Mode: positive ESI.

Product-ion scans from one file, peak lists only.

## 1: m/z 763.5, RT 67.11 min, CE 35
580.6:287 644.7:264 681.3:215 687.2:217 693.7:225 696.9:373 698.0:368 734.9:189 743.5:344 745.2:456 746.1:556 747.1:467 748.6:999 749.8:282 750.6:420 751.3:426 752.4:613 754.2:453

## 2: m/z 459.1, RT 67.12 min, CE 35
176.8:93 199.0:98 221.0:177 243.0:161 265.0:135 384.3:98 414.1:149 434.0:95 440.5:431 441.3:318 444.1:206 446.4:113 447.7:135 448.6:123 449.3:119 450.1:999 451.2:131 459.0:130

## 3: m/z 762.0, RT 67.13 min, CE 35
648.6:275 652.0:333 669.9:381 675.6:737 697.6:369 701.0:407 717.5:317 719.6:331 743.3:916 744.2:831 745.4:830 746.4:325 747.2:734 749.0:843 749.9:999 751.7:364 752.4:711 753.1:299

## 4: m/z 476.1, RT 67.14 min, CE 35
216.2:400 260.3:642 329.1:576 348.8:197 404.0:248 405.3:216 431.9:396 447.9:214 456.7:243 457.5:308 458.4:999 459.4:667 460.8:366 463.5:312 465.2:337 466.6:574 467.5:463 476.0:206

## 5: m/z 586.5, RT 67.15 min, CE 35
468.3:173 499.0:179 520.2:202 522.6:219 528.1:213 542.2:999 543.1:511 544.1:245 544.9:181 567.5:430 568.4:667 569.2:213 570.5:449 571.7:525 574.6:399 575.8:615 577.3:485 578.7:182

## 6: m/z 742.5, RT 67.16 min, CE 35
417.4:611 496.4:206 530.5:696 546.9:137 553.4:407 561.0:565 589.3:145 609.8:157 618.0:283 664.4:178 666.0:267 674.6:271 677.6:999 697.0:152 724.0:162 724.9:145 730.7:633 731.3:676

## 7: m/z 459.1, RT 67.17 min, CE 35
243.2:180 264.9:300 385.0:216 396.6:168 400.3:177 401.7:183 414.5:448 417.0:191 440.4:224 441.3:694 442.3:212 443.6:266 444.6:191 447.4:605 449.7:398 450.5:999 452.6:170 458.9:404

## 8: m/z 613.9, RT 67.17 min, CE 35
540.0:216 541.7:438 552.5:235 553.6:192 569.5:208 570.2:321 593.4:182 594.8:480 595.6:494 596.5:999 597.7:801 598.8:471 601.8:803 602.4:263 603.4:180 604.2:209 605.2:480 613.7:285

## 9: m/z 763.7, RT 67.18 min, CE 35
677.6:259 680.9:179 694.9:174 702.4:488 703.3:294 719.5:229 720.3:160 743.3:262 745.3:509 746.4:258 747.8:710 748.9:999 749.7:485 751.1:666 751.8:257 753.2:322 754.2:482 755.3:378

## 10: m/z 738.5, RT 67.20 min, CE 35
403.2:350 516.5:248 560.9:561 610.9:245 626.3:252 646.2:534 654.8:479 658.8:231 663.7:300 666.6:403 693.7:343 719.8:471 720.7:254 721.9:360 722.9:999 724.0:391 726.1:429 726.8:619

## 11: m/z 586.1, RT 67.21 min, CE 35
469.3:147 475.7:168 494.4:150 504.2:148 511.6:297 520.6:457 522.3:177 542.4:999 566.1:173 567.6:249 568.5:392 569.8:281 571.0:397 573.9:627 574.6:149 575.8:496 576.7:231 577.6:222

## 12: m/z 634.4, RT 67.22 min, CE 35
496.4:44 547.9:41 564.0:45 566.2:48 568.3:37 569.6:33 573.1:45 574.1:39 575.3:59 589.1:36 590.3:215 592.8:64 613.8:150 616.3:64 619.5:999 620.2:78 622.2:89 625.0:59

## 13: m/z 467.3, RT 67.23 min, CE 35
251.4:69 273.6:67 317.7:70 378.0:367 393.9:63 395.2:139 408.8:205 422.9:134 423.9:82 425.9:87 444.0:70 448.5:66 450.1:999 452.1:82 455.1:64 458.2:285 458.9:487 467.5:80

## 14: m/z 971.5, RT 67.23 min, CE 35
664.5:112 775.2:89 779.4:108 821.4:170 831.8:102 839.9:232 840.8:200 848.8:625 878.5:425 879.6:140 887.8:117 891.3:200 896.4:526 897.2:251 905.3:999 950.4:165 951.6:100 954.1:426

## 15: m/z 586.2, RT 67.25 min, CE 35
511.4:194 522.5:189 523.9:216 524.8:203 529.5:176 541.5:241 542.6:999 543.9:194 565.9:169 567.6:171 568.3:588 569.6:241 570.9:534 571.7:185 574.6:285 575.9:574 576.5:193 577.5:248

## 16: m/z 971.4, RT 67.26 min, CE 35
664.5:109 775.2:111 779.5:129 821.5:183 831.3:122 839.8:350 840.7:119 848.7:543 878.5:555 879.6:119 882.4:102 887.4:84 891.2:188 896.4:654 897.2:205 905.3:999 950.4:252 953.8:369

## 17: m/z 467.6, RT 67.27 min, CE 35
229.5:69 273.5:117 317.5:93 377.9:353 395.0:68 395.7:76 403.0:73 408.9:206 423.0:67 424.0:62 440.3:62 443.8:66 449.6:214 450.3:805 452.8:97 455.9:77 458.7:999 459.6:73

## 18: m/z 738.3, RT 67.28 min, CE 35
403.4:255 561.1:277 589.7:219 611.1:269 646.2:241 663.6:519 664.5:206 667.0:291 667.8:213 668.7:205 693.4:240 695.3:207 720.5:554 722.7:639 724.4:289 725.3:320 726.0:999 727.1:315

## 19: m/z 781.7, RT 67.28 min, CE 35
539.1:144 595.8:189 695.7:999 716.8:202 717.7:176 721.2:213 736.9:172 737.8:419 763.0:406 764.0:421 765.0:151 765.7:198 766.8:565 768.5:170 769.2:255 770.1:173 772.3:445 773.2:150

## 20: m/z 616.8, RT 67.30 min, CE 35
260.1:56 338.3:437 355.2:121 425.4:999 426.3:118 468.4:56 486.2:51 504.9:81 530.2:169 538.5:772 539.4:169 552.6:216 556.4:78 558.0:106 571.0:87 596.5:65 599.0:231 604.7:483

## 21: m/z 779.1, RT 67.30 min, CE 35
475.4:650 485.3:307 497.5:338 593.8:235 621.9:276 650.4:232 661.6:244 665.5:419 694.0:680 706.6:304 718.3:298 760.4:740 761.5:999 764.3:749 766.0:286 766.8:996 767.7:241 769.8:487

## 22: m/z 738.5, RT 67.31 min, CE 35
403.3:553 404.4:234 496.4:211 516.5:250 538.2:193 547.0:173 560.8:507 561.6:205 589.5:363 646.5:189 663.5:364 664.5:401 668.4:139 722.4:165 723.2:182 725.8:209 726.6:999 727.4:146

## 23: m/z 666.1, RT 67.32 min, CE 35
428.1:201 540.0:230 554.0:264 579.8:257 584.1:204 586.5:256 594.8:267 601.8:226 622.7:269 647.4:742 648.5:960 649.5:262 650.6:874 651.6:672 652.4:263 654.0:999 654.7:684 656.4:587

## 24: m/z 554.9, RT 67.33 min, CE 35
413.7:259 482.1:358 490.3:347 492.4:280 495.4:337 510.3:191 511.0:268 512.2:193 535.8:371 536.6:622 537.3:344 538.9:463 539.9:342 542.3:311 543.0:346 543.7:197 544.6:626 545.6:999

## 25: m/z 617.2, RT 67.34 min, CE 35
260.2:72 338.3:497 339.2:73 355.3:116 425.4:999 426.4:204 486.4:57 504.9:82 530.4:176 538.5:819 539.4:125 552.4:118 556.5:86 558.1:145 571.0:86 596.4:68 599.2:208 604.8:519

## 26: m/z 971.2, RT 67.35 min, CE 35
664.5:110 689.4:110 775.2:98 779.4:161 821.5:221 839.8:312 840.7:81 848.7:508 878.5:531 879.6:95 887.6:117 891.2:201 896.0:239 896.7:517 905.2:999 950.4:220 953.6:229 954.3:162

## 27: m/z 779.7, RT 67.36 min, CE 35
365.1:224 383.1:199 388.4:195 467.2:308 468.3:302 475.4:999 485.3:599 497.3:631 565.6:294 622.1:286 661.6:348 665.6:822 694.1:585 760.0:196 760.8:189 761.9:204 764.3:231 766.9:186

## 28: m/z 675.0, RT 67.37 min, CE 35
584.2:245 602.2:375 603.4:250 604.8:426 615.5:270 631.8:279 632.9:232 654.6:229 656.3:464 657.4:554 658.5:436 659.7:766 660.6:785 661.6:463 662.6:313 663.5:478 664.5:251 665.6:999

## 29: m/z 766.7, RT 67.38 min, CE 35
475.4:148 580.8:143 650.7:115 654.0:166 679.6:143 681.1:214 692.7:220 693.6:230 694.6:161 702.5:131 708.0:154 722.1:321 748.4:700 751.2:656 752.5:186 753.1:170 754.3:999 757.0:349

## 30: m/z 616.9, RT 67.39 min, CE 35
260.2:54 338.3:492 339.3:74 355.3:112 425.3:999 426.3:177 486.2:69 504.9:98 530.3:172 538.5:808 539.4:138 552.5:184 558.0:106 571.0:69 572.1:50 596.5:61 599.0:290 604.7:463

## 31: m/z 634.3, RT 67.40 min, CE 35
425.4:55 438.0:47 496.3:48 547.8:52 564.3:59 566.8:54 574.6:76 575.4:80 590.4:124 592.9:112 613.9:216 616.4:125 617.5:68 619.6:999 620.4:70 621.8:70 622.7:139 625.2:79

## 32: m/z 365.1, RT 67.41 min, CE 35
276.8:284 290.9:231 293.1:217 294.1:238 295.0:217 309.0:220 320.1:468 321.0:999 321.9:713 322.9:250 336.8:213 338.0:218 338.8:372 346.4:215 347.2:674 353.2:222 355.7:358 365.0:247

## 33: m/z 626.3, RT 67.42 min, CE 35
488.4:999 552.5:498 553.7:497 554.8:353 560.2:315 562.0:413 581.6:551 582.8:419 584.5:395 606.1:566 606.9:315 608.6:511 610.3:573 612.2:735 613.9:490 614.9:347 616.2:996 617.0:499

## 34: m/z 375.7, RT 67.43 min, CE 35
246.8:666 248.2:271 264.7:233 306.0:232 314.0:198 330.8:768 332.0:999 347.0:212 349.0:289 357.3:508 358.1:427 359.1:367 361.0:379 363.7:308 366.3:257 367.0:497 375.4:492 376.1:429

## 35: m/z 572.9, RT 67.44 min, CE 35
498.2:209 506.4:180 508.6:246 510.2:201 528.2:439 529.4:325 530.3:160 531.3:200 554.4:316 555.1:359 556.1:339 557.0:671 558.2:549 560.4:620 561.1:730 562.1:500 562.8:999 563.8:519

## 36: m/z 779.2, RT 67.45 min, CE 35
353.2:360 365.1:217 467.3:248 468.3:338 475.5:999 485.3:478 497.3:589 621.8:305 661.6:422 665.4:607 694.0:520 718.5:278 760.5:217 761.4:350 764.1:227 765.1:228 766.7:627 769.5:403

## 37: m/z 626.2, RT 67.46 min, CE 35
554.5:304 564.9:330 569.1:329 581.7:610 582.7:421 583.7:509 606.0:514 607.5:630 608.4:931 609.3:557 610.1:773 611.5:444 613.6:732 614.7:306 615.6:400 616.7:999 617.8:542 626.3:448

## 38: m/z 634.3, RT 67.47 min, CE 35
548.1:53 560.1:53 566.2:52 567.2:60 572.7:50 575.0:47 590.2:143 591.4:43 592.5:50 613.8:176 615.7:76 616.5:119 617.7:92 619.4:999 620.3:97 622.9:45 624.6:47 625.2:90

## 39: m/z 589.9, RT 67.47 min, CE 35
500.1:324 509.2:261 518.5:340 528.4:207 544.9:206 546.4:999 547.4:258 549.5:215 571.5:607 572.4:792 573.4:579 574.4:737 575.2:566 577.3:325 578.4:584 580.2:909 581.0:404 590.0:377

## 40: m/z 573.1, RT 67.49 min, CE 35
186.9:677 214.9:622 376.3:379 498.7:434 511.4:338 528.2:336 552.8:273 554.4:404 555.2:999 556.1:420 557.4:807 558.3:479 559.1:382 560.2:366 561.1:930 562.5:811 563.3:498 564.1:272

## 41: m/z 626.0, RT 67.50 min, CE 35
484.2:241 488.6:243 512.5:322 516.6:342 551.3:260 562.9:211 582.0:288 582.9:235 599.9:377 606.7:205 607.6:652 608.5:563 609.8:644 610.9:313 612.4:204 613.4:999 616.5:670 625.6:672

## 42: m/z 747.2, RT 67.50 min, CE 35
403.4:316 404.4:130 453.8:493 510.4:256 516.5:184 546.4:119 560.6:124 574.9:999 603.4:291 660.6:335 663.4:293 727.0:139 728.7:98 729.4:165 731.7:186 733.5:222 734.8:231 735.7:441

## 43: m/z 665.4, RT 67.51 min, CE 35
550.4:202 578.3:167 583.8:453 592.6:171 600.1:162 603.3:150 606.4:170 620.7:217 621.5:196 646.4:166 647.5:523 650.1:170 651.0:999 652.3:192 653.7:410 654.4:288 655.5:129 656.7:191

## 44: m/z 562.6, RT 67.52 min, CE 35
434.4:113 489.5:107 494.9:111 498.2:149 499.4:208 504.8:155 518.3:184 520.6:111 544.2:380 545.3:480 546.5:400 547.4:158 549.2:208 550.5:431 551.4:240 552.3:386 553.6:999 554.5:199

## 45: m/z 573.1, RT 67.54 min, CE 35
187.1:353 215.0:484 376.2:312 498.5:259 506.5:254 508.6:284 509.6:296 529.4:403 552.8:421 555.0:550 556.8:736 558.0:548 559.0:427 560.7:332 561.4:701 562.5:999 563.3:282 563.9:524

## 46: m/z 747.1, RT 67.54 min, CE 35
453.7:349 510.4:451 574.8:546 660.2:278 663.4:304 667.2:356 675.9:281 683.2:535 685.1:371 726.7:427 728.3:377 729.2:676 730.7:710 731.9:751 733.5:766 735.0:999 736.0:421 737.6:580

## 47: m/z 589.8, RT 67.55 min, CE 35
466.3:274 499.9:341 521.5:229 525.5:284 532.3:244 545.4:851 546.3:999 563.8:233 571.3:868 572.1:872 573.3:967 574.6:712 575.4:692 577.4:623 578.3:582 579.3:397 580.9:711 589.8:447

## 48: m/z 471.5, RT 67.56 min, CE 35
183.9:354 202.1:103 302.2:999 343.9:63 426.2:78 427.2:101 428.1:85 430.0:95 452.2:63 453.4:328 454.3:129 455.4:140 457.4:91 459.5:143 460.4:108 461.5:181 462.5:246 471.4:72

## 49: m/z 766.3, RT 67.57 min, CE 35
468.4:102 485.4:116 523.5:134 580.3:124 652.7:125 680.5:135 693.0:167 704.9:101 745.9:221 747.7:110 748.3:450 750.0:108 750.8:128 751.5:134 752.2:179 753.8:999 756.4:227 757.3:117

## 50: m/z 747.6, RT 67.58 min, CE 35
403.3:359 404.4:196 453.8:342 510.4:290 516.4:158 560.9:94 575.1:999 603.5:350 611.0:97 660.4:188 661.1:111 663.6:235 667.7:97 691.5:73 702.3:88 733.9:79 735.1:86 735.8:492

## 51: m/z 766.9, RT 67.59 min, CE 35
485.4:171 524.3:343 581.6:230 601.5:159 637.6:174 681.3:459 688.6:176 700.0:169 701.0:228 702.8:215 748.6:999 749.4:385 750.7:421 752.6:286 754.1:484 754.9:624 757.1:353 758.3:222

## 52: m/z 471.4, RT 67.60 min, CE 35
184.1:426 288.0:79 302.2:999 324.3:76 397.0:102 407.5:86 412.5:84 415.0:83 426.3:102 427.2:131 453.1:174 454.2:138 455.8:100 457.4:92 458.6:87 459.4:81 460.0:79 462.2:105

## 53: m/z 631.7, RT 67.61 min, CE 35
369.0:231 559.1:227 561.9:261 567.3:400 571.3:369 572.9:395 589.3:277 590.1:396 611.7:365 613.5:444 614.6:999 615.7:225 616.9:643 617.8:450 620.2:270 621.0:242 621.9:409 623.1:385

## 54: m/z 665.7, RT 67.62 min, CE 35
552.2:181 576.4:166 584.2:444 600.1:170 601.3:183 606.4:208 621.4:298 622.4:343 647.4:696 648.3:453 649.0:383 650.4:555 651.2:600 653.5:999 654.6:927 655.6:313 656.6:273 666.0:250

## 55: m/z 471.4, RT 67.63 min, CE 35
184.0:378 302.3:999 324.2:65 401.2:59 408.3:46 426.4:112 427.5:89 429.8:65 431.1:85 453.0:168 454.0:66 456.3:45 459.1:74 460.1:64 461.4:104 462.6:104 464.2:47 471.3:54

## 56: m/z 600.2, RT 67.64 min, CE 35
455.5:253 473.7:292 490.6:504 527.9:500 538.2:297 541.2:313 555.4:328 580.0:409 581.8:485 582.5:371 583.4:318 584.2:562 585.3:372 587.9:999 588.9:888 590.9:537 591.9:390 600.1:250

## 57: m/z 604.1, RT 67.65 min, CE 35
522.0:476 531.9:503 539.5:331 546.5:342 547.6:522 560.3:834 561.5:467 562.9:503 583.9:379 585.7:989 586.6:620 588.7:940 589.4:390 592.1:648 593.2:590 594.4:366 595.4:999 603.8:474

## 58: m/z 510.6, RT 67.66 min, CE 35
317.4:174 395.4:251 435.9:220 437.0:223 451.0:174 453.0:364 454.8:163 466.0:220 466.8:258 467.5:163 492.2:548 493.1:792 494.2:323 495.4:207 498.4:426 500.7:421 501.7:999 502.5:315

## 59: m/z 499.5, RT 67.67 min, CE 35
353.3:253 390.3:185 410.0:187 425.6:365 438.0:227 454.9:413 456.3:179 457.5:183 480.5:280 481.4:503 483.3:371 484.4:275 485.2:207 487.2:343 488.2:817 489.9:666 490.6:999 491.6:201

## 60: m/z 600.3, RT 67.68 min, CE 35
477.1:156 525.2:185 528.0:188 536.3:315 539.9:160 545.6:165 555.4:396 556.8:412 557.8:207 574.6:168 581.3:210 582.3:309 583.3:373 586.9:198 588.0:463 588.8:511 590.5:999 591.5:258
